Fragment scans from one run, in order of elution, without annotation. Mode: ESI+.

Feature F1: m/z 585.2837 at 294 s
Mass,rel. int.
585.278,4
558.013,2
489.282,5
488.283,10
466.231,19
465.227,74
464.218,100
463.210,32
462.202,36
447.214,7
445.202,2
421.238,16
419.221,16
406.212,15
405.203,9
404.205,4
393.209,3
392.197,6
390.178,4
360.208,5
348.209,16
346.196,10
344.181,5
333.181,4
301.155,3
299.135,4
297.118,3
148.005,11

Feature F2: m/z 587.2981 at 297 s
Mass,rel. int.
488.283,6
466.227,8
465.223,20
464.216,61
463.208,81
462.203,100
445.201,7
421.231,5
420.222,6
419.222,17
406.211,6
405.203,8
404.196,31
403.190,6
392.192,3
391.183,4
390.184,16
361.205,4
360.209,16
348.214,3
346.194,16
345.174,4
344.175,10
343.162,13
299.141,6
298.128,3
297.126,8
148.004,4

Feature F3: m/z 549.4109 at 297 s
Mass,rel. int.
547.366,74
547.287,59
546.303,46
531.401,39
531.355,39
504.269,44
467.151,40
453.256,47
414.269,41
413.262,64
411.206,41
409.193,39
346.132,39
285.124,60
271.061,41
254.119,42
243.028,47
217.063,52
215.190,39
204.062,41
180.102,65
175.120,100
159.118,63
139.097,47
138.094,56
123.042,44

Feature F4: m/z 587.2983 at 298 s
Mass,rel. int.
466.231,12
465.222,26
464.215,61
463.209,88
462.202,100
445.199,17
420.223,8
419.222,20
418.215,5
405.210,11
404.197,16
403.190,10
390.185,11
361.209,5
360.206,21
346.189,9
345.174,5
344.177,11
343.166,45
300.145,5
299.144,15
299.055,5
297.126,9
209.078,5
197.076,5
164.920,9
148.000,6
123.044,5

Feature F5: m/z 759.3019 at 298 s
Mass,rel. int.
757.384,4
757.334,3
741.274,6
679.270,3
585.256,13
584.259,58
583.258,100
343.128,3
303.173,4
299.136,5
297.123,14
287.050,4
253.133,3
207.103,3
206.081,3
204.089,3

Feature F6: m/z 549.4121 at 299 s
Mass,rel. int.
547.365,100
533.262,29
531.386,28
529.208,25
511.307,29
492.216,31
431.247,31
414.240,34
413.240,66
396.223,26
395.227,97
180.097,37
163.111,27
133.095,25
107.086,34

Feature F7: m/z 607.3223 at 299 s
Mass,rel. int.
515.173,10
510.266,7
484.246,6
482.232,6
482.137,6
481.133,25
480.215,6
480.131,67
411.197,7
361.183,6
359.160,10
343.172,6
306.155,6
305.154,22
304.175,13
303.172,35
302.159,8
301.155,26
292.175,10
291.169,33
287.137,9
273.160,8
181.107,21
180.102,100
167.089,11
166.086,60
148.076,13
124.073,9

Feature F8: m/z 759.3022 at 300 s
Mass,rel. int.
756.455,5
741.273,13
586.276,8
585.263,20
584.257,59
583.256,100
526.718,4
525.265,4
473.155,6
459.297,5
383.201,4
327.141,4
303.172,4
301.150,9
298.133,8
297.122,23
287.055,7
140.071,5

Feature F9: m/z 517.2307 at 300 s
Mass,rel. int.
515.211,13
503.383,6
475.274,4
417.239,5
396.256,7
395.255,17
343.140,4
303.163,4
271.142,4
193.108,4
166.087,9
147.114,4
142.939,100
84.082,6

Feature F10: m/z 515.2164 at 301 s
Mass,rel. int.
513.318,8
513.283,5
448.117,5
396.260,11
395.257,17
360.162,5
291.101,6
241.195,5
237.141,5
223.099,5
213.112,5
197.082,8
149.133,5
142.939,100
125.096,6
123.043,5
116.071,8

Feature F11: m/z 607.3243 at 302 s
Mass,rel. int.
483.239,3
482.229,6
480.125,4
359.159,3
358.151,3
357.142,4
341.153,2
305.147,7
304.173,4
303.170,10
303.134,3
301.158,4
293.184,4
292.175,5
291.170,29
288.142,3
287.139,6
274.163,4
273.161,16
181.108,4
180.103,37
168.101,9
167.089,12
166.087,100
150.090,3
149.081,5
148.076,27
124.078,4

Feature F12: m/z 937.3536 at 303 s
Mass,rel. int.
937.346,5
761.304,3
742.356,2
585.267,3
528.292,2
486.331,2
477.177,6
476.172,35
475.172,100
466.190,3
303.172,3
301.148,2
300.147,6
299.139,29

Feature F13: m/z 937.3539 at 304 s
Mass,rel. int.
761.308,5
585.280,5
477.171,3
476.175,31
475.170,100
466.198,5
376.115,4
300.143,4
299.141,35
299.093,4

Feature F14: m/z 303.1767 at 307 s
Mass,rel. int.
244.154,15
243.150,100
231.155,10
230.139,17
229.133,18
228.126,28
227.121,17
226.127,13
216.124,11
215.154,18
215.118,31
214.109,18
213.105,19
201.135,12
200.136,9
200.094,13
198.131,10
187.124,9
186.120,8
180.102,13
166.088,8
148.075,13
142.075,9
141.071,8
138.092,9
124.076,18
123.044,9
120.081,16

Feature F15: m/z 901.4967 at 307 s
Mass,rel. int.
885.475,3
755.418,5
737.412,4
594.369,6
593.371,10
439.189,4
433.325,6
432.320,31
431.316,100
415.312,4
414.310,26
413.305,82
396.296,5
395.292,11
355.261,9
309.120,24
283.241,4
273.093,8
272.207,7
271.206,28
256.092,4
255.086,7
254.198,5
253.196,11
163.061,7
147.065,45
129.055,28
85.029,6

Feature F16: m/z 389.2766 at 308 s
Mass,rel. int.
359.076,27
353.248,90
336.240,27
335.238,100
317.227,47
235.149,37
227.144,47
225.164,28
215.144,29
211.149,40
209.135,49
199.150,39
197.133,48
185.133,35
183.117,41
175.112,34
169.101,43
159.118,53
157.101,63
145.102,53
143.086,50
135.117,28
133.102,56
119.086,52
107.086,38
105.070,49
95.086,36
93.070,31

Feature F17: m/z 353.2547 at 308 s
Mass,rel. int.
335.237,19
317.228,27
297.184,28
285.185,24
271.170,29
253.158,27
249.164,17
245.154,38
235.149,71
227.144,30
225.164,53
210.140,38
209.133,67
199.150,36
197.132,38
196.125,43
195.117,21
185.133,52
184.125,28
183.118,59
181.101,21
171.117,39
170.108,55
169.102,64
157.101,59
155.088,22
145.101,86
143.086,100

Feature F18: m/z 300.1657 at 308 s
Mass,rel. int.
243.150,13
230.141,3
228.128,4
215.118,6
215.072,10
214.111,3
198.063,2
197.059,17
187.076,10
173.060,5
170.069,11
169.066,78
164.108,4
151.098,5
149.061,5
147.045,4
142.074,10
141.070,100
138.092,4
131.085,2
131.050,19
124.049,2
123.044,13
115.054,9
112.076,10
103.055,17
84.083,3
69.071,4

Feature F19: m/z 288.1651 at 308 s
Mass,rel. int.
204.073,14
203.070,100
189.053,6
188.048,23
175.073,15
173.092,3
171.044,43
161.060,22
160.051,26
152.108,3
147.082,15
146.035,9
144.056,9
143.049,39
138.060,4
137.060,65
132.056,9
131.050,4
129.072,3
122.034,7
117.069,5
116.057,7
115.055,48
107.086,3
105.069,5
94.042,5
91.055,4
84.079,3

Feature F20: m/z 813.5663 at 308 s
Mass,rel. int.
408.279,10
407.281,27
391.282,3
390.272,15
389.269,73
373.272,4
372.261,15
371.259,55
355.260,8
354.252,28
353.248,100
336.240,6
335.238,17
317.226,4
307.240,2
271.170,10
253.160,3
245.155,7

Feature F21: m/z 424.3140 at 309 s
Mass,rel. int.
409.204,14
372.266,14
371.260,32
354.250,16
353.249,100
336.243,18
335.238,45
317.229,20
311.197,10
307.243,20
275.181,10
271.169,24
253.197,11
253.163,10
245.154,25
243.136,23
235.148,16
227.144,11
225.164,15
213.166,8
197.135,15
185.135,9
183.117,13
177.127,8
171.116,10
169.102,12
145.102,24
143.086,11

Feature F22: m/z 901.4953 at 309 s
Mass,rel. int.
857.525,5
680.842,4
593.373,8
495.301,5
494.242,5
493.234,8
491.253,4
490.216,6
464.282,5
451.242,8
432.319,12
431.318,27
431.265,5
430.272,8
429.261,21
414.304,11
413.307,32
413.271,10
397.261,6
396.259,23
395.257,100
283.240,4
271.213,4
253.195,8
147.066,22
129.059,7
85.031,4
71.049,5

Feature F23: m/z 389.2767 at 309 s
Mass,rel. int.
353.248,89
335.236,100
317.227,54
307.243,44
245.154,35
243.138,47
227.144,62
225.164,45
223.148,29
213.164,30
211.149,41
209.133,38
199.149,39
197.132,51
185.132,38
183.117,41
175.112,30
171.117,35
169.101,32
159.119,43
157.102,50
147.117,35
145.102,61
143.086,47
133.102,52
131.085,29
105.071,36
95.086,45

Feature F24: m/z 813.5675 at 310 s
Mass,rel. int.
409.283,4
408.282,26
407.280,89
407.167,2
391.275,3
390.271,30
389.269,100
372.261,10
371.258,52
354.250,18
353.248,85
335.238,9
325.253,3
307.243,5
271.172,2
245.154,3
243.137,4

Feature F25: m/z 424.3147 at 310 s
Mass,rel. int.
371.259,27
354.252,18
353.247,100
336.245,9
335.236,41
325.255,11
308.244,13
307.242,39
285.187,8
271.171,10
245.155,13
243.141,24
241.155,8
235.150,12
227.143,11
225.163,17
214.169,7
213.167,25
211.150,12
199.149,13
197.133,7
169.103,14
159.120,14
157.102,17
145.103,14
109.104,7
95.086,7
79.054,7

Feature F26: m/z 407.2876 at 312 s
Mass,rel. int.
354.251,23
353.247,100
335.237,46
317.229,21
308.249,21
307.242,61
271.170,26
251.180,21
244.142,21
243.139,94
239.181,25
225.163,29
213.165,68
211.148,28
199.149,37
197.134,78
185.134,27
171.119,23
159.118,43
157.101,28
147.119,42
145.101,57
143.086,29
133.102,29
121.102,30
119.085,25
109.101,20
105.071,33

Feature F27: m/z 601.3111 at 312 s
Mass,rel. int.
563.143,8
529.219,10
511.206,15
509.198,7
480.130,17
479.236,12
479.205,9
478.231,43
477.223,48
476.217,66
445.208,7
433.242,8
418.204,10
405.200,7
404.192,18
395.217,10
390.176,8
346.188,14
344.172,10
323.147,9
311.138,10
303.135,15
301.163,11
300.146,16
299.140,100
285.131,18
243.113,7
142.939,12

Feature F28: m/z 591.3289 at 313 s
Mass,rel. int.
589.309,5
529.220,16
527.202,5
511.206,16
497.323,4
494.198,4
493.193,9
467.235,9
466.235,14
465.231,8
465.136,22
464.218,6
464.137,49
449.253,5
413.234,8
395.222,7
345.174,5
344.167,35
343.166,100
303.166,6
301.148,7
300.064,10
299.060,9
289.161,5
181.084,5
180.101,17
166.086,17
123.042,7

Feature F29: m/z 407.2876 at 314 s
Mass,rel. int.
371.259,32
354.251,27
353.248,81
335.237,33
325.254,18
308.250,30
307.243,75
245.152,15
244.143,16
243.138,100
225.166,19
214.169,14
213.163,52
211.149,22
199.149,35
198.139,16
197.132,36
185.132,24
183.114,16
171.120,16
159.117,21
157.102,27
147.117,32
145.102,34
133.102,18
131.085,15
119.084,19
107.085,16

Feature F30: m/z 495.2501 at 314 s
Mass,rel. int.
451.250,7
398.276,40
397.271,100
395.261,15
379.260,7
357.277,8
323.153,6
321.260,7
225.164,6
197.071,7
181.085,8
151.143,5
147.114,6
137.064,6
125.061,6
119.085,5

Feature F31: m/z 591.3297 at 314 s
Mass,rel. int.
589.296,5
529.212,16
511.202,16
497.328,5
493.193,11
468.246,8
467.240,4
466.226,10
466.135,4
465.134,9
464.135,27
449.252,4
431.255,4
413.243,7
395.226,4
373.192,4
345.173,10
344.173,23
343.165,100
315.148,4
303.171,4
301.151,10
257.163,4
243.949,3
193.126,4
180.103,17
166.085,11
126.056,5

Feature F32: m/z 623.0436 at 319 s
Mass,rel. int.
558.017,30
541.012,10
540.006,100
477.989,37
475.994,20
457.990,4
455.990,15
415.972,13
413.978,11
395.966,5
393.973,16
353.954,5
351.963,5
333.947,4
331.955,9
289.946,5
269.941,6

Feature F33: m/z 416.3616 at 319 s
Mass,rel. int.
399.346,36
398.345,76
274.227,24
273.219,69
255.210,78
225.161,20
215.149,17
173.130,18
163.114,16
161.132,100
159.116,17
147.116,47
123.081,21
114.090,18
83.068,18

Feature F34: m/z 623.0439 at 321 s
Mass,rel. int.
558.018,33
541.012,11
540.007,100
477.991,28
475.996,20
457.983,5
455.988,14
415.975,10
413.980,11
393.971,18
353.955,5
352.947,6
351.960,7
331.958,8

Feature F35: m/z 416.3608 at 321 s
Mass,rel. int.
416.356,13
398.340,5
296.147,8
295.145,100
280.120,9
277.138,6
273.225,3
273.118,2
256.218,3
255.215,3
249.138,2
236.136,3
235.131,5
222.116,7
221.102,2
190.046,2
180.106,5
173.137,3
166.085,39
164.072,3
161.131,3
148.076,2
142.078,3
130.066,37
125.098,3
120.080,2
93.070,3

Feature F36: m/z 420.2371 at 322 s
Mass,rel. int.
297.153,4
296.148,26
295.145,100
281.124,2
280.122,9
277.136,5
249.139,4
235.123,6
222.117,5
180.102,13
167.089,5
166.087,41
164.072,4
136.078,2
131.069,3
130.065,32
124.076,2

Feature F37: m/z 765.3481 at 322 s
Mass,rel. int.
650.580,5
641.254,8
477.166,5
476.180,21
475.172,96
464.217,24
442.203,5
436.287,4
304.176,13
303.170,40
300.143,30
299.139,100
180.103,19

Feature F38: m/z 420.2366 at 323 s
Mass,rel. int.
297.150,2
296.147,25
295.145,100
281.123,2
280.122,7
277.135,4
249.138,2
236.129,3
235.123,6
222.113,2
180.103,9
166.087,34
164.070,4
136.078,2
130.066,19
124.075,2

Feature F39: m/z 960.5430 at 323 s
Mass,rel. int.
636.419,3
635.414,6
617.405,8
600.393,11
599.392,29
581.380,5
443.384,6
442.377,31
441.374,100
424.365,24
423.361,72
405.353,9
383.334,6
339.091,8
321.082,8
315.268,5
247.204,7
219.173,5
217.195,9
207.173,4
203.179,8
177.163,3
177.040,7
163.060,25
159.030,9
145.050,7
141.018,11
91.041,3

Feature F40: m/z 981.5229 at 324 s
Mass,rel. int.
949.389,39
643.993,39
569.175,40
523.126,100
499.288,35
499.241,37
443.207,78
442.215,48
423.362,35
357.284,38
140.086,40

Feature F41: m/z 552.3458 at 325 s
Mass,rel. int.
534.325,26
529.220,17
517.315,29
516.316,70
512.205,21
511.206,44
498.299,26
494.199,30
493.192,100
414.241,33
413.236,81
396.297,19
396.232,27
395.296,58
395.225,76
357.279,16
255.212,24
251.094,15
244.095,14
215.182,19
201.164,26
199.150,18
189.167,15
175.150,23
161.134,23
147.119,19
133.104,14
121.101,14

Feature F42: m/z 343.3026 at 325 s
Mass,rel. int.
241.238,15
240.233,100
184.175,4
183.173,13
113.134,4
109.101,7
97.065,3
95.088,10
85.068,3
83.089,3

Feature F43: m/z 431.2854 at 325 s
Mass,rel. int.
429.263,78
355.262,40
299.238,46
267.119,44
237.166,58
209.078,43
199.145,71
187.148,48
161.133,61
125.099,53
107.086,100
93.072,44

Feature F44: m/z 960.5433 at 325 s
Mass,rel. int.
635.422,7
617.406,13
600.394,12
599.396,26
582.381,5
553.341,12
552.336,14
443.376,5
442.376,35
442.210,5
441.373,100
425.366,5
424.363,27
423.364,85
405.355,8
339.093,9
321.082,7
315.268,5
247.205,11
207.173,5
203.180,10
177.160,6
163.061,20
159.030,8
145.051,8
141.019,12
127.039,7
109.102,6

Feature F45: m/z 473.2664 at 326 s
Mass,rel. int.
448.239,10
447.246,11
432.279,28
431.279,74
429.231,11
417.242,14
358.282,24
357.279,100
355.270,21
275.201,13
271.168,8
263.204,7
261.187,8
243.215,9
207.133,12
199.147,9
181.124,11
176.152,12
175.146,15
173.132,11
163.146,19
161.135,13
149.132,10
147.119,16
143.080,7
135.118,29
119.084,8
107.084,10

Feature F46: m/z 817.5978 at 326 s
Mass,rel. int.
391.285,3
375.280,4
374.277,25
373.274,88
357.270,4
356.267,26
355.263,100
337.253,4

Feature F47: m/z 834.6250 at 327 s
Mass,rel. int.
818.585,3
817.583,4
449.288,2
432.281,12
431.277,100
429.262,5
427.324,11
426.322,34
392.289,2
391.285,7
375.280,2
374.276,17
373.274,62
356.268,12
355.264,45

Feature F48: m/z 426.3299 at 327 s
Mass,rel. int.
411.222,11
393.211,9
373.276,6
357.268,4
356.267,26
355.263,100
337.254,5
273.185,5
261.186,5
259.169,4
255.211,3
254.204,5
247.168,4
245.153,10
241.197,3
227.179,7
227.142,4
213.163,10
199.148,8
185.134,4
161.134,4
159.117,7
147.117,8
145.102,6
131.086,3
121.101,3
107.086,3
95.085,3

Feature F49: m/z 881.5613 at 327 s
Mass,rel. int.
855.519,2
801.584,3
784.572,3
632.414,2
475.342,4
431.278,4
392.286,3
391.285,9
375.282,7
374.276,27
373.274,100
371.257,3
358.282,12
357.279,54
356.267,20
355.264,81
339.270,3

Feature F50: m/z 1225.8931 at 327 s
Mass,rel. int.
820.596,3
819.588,15
818.585,51
817.582,100
801.576,3
800.573,7
799.572,11
781.563,3
391.285,5
374.277,10
373.274,40
356.267,3
355.263,12

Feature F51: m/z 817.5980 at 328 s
Mass,rel. int.
391.284,4
375.280,4
374.277,28
373.274,96
357.269,3
356.267,27
355.263,100
337.253,4

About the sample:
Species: Homo sapiens
MS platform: maXis
Clinical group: ulcerative colitis
Material: feces
Data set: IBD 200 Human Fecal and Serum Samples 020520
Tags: human, fecal, IBD
